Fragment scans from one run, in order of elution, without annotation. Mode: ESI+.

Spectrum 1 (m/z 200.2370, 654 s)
strong (>30%): 174.0907
medium (5-30%): 145.0869 175.0932 146.0956 200.2381 159.0671
weak (<5%): 173.0822 131.0724

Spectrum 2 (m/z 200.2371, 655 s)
strong (>30%): 174.0911
medium (5-30%): 145.0883 200.2362 131.0733 146.0958 159.0659
weak (<5%): 175.0942 173.0810

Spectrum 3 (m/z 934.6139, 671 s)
strong (>30%): 934.6109 489.2456 931.1180 190.9925
medium (5-30%): 930.6204 931.6256 162.9987 427.2694 343.2210 490.2456 301.2108 871.5430 932.1305 239.2389 932.6173 373.2334 413.2165 615.3100 307.2664 428.2728 541.2650
weak (<5%): 302.2166

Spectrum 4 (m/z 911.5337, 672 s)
strong (>30%): 911.5351
medium (5-30%): 467.2625
weak (<5%): 851.5168 427.2701 852.5141 468.2645 239.2346 428.2707 872.5443 583.2761 451.2699 429.2781 505.2769 854.5334 469.2715 853.5205 873.5584

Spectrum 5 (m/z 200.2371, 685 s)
strong (>30%): 174.0914
medium (5-30%): 145.0886 200.2392 146.0943 159.0680 173.0860 131.0718 175.0950
weak (<5%): 105.0704

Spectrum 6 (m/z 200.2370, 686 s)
strong (>30%): 174.0905
medium (5-30%): 200.2370 145.0881 159.0679 146.0920 173.0824 175.0964
weak (<5%): 131.0675 130.0619 144.0841

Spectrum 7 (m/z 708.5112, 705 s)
strong (>30%): 607.3907 551.3298 663.4553 495.2662 608.3956 664.4580 552.3329
medium (5-30%): 496.2686 665.4581 609.4044 439.2025
weak (<5%): 553.3380 497.2689 708.5059

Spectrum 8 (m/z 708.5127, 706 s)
strong (>30%): 607.3926 663.4537 551.3297 495.2660 664.4587 608.3956 552.3317
medium (5-30%): 496.2688 439.2014 665.4579 609.3966 553.3353
weak (<5%): 440.2108 497.2743

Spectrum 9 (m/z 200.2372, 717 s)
strong (>30%): 174.0903
medium (5-30%): 145.0891 159.0649 146.0953 200.2382 173.0843
weak (<5%): 131.0717 130.0630

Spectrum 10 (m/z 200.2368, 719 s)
strong (>30%): 174.0910
medium (5-30%): 200.2375 145.0876 146.0953 159.0676 173.0832 175.0919 144.0818
weak (<5%): 131.0730

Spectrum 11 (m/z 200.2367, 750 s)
strong (>30%): 174.0908
medium (5-30%): 145.0897 200.2361 159.0683
weak (<5%): 175.0934 146.0921 131.0708 173.0824

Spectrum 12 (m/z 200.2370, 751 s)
strong (>30%): 174.0906
medium (5-30%): 145.0868 200.2361 146.0975 159.0666 175.0914
weak (<5%): 131.0697

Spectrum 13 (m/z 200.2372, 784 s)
strong (>30%): 174.0907
medium (5-30%): 145.0896 200.2369 146.0955 131.0709 173.0813 159.0695
weak (<5%): 175.0947

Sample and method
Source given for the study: food metagenome
Acquired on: maXis
Preparation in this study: Ethanol extraction of food and beverage samples; C18 reversed-phase UHPLC; Bruker maXis Impact Q-TOF; positive polarity LC-MS/MS with ramped collision energies.
Study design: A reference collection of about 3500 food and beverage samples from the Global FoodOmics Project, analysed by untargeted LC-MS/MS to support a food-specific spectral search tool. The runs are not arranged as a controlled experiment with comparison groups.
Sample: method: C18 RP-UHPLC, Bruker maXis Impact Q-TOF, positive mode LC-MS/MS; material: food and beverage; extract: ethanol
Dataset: Global Foodomics dataset 3500
Keywords: food
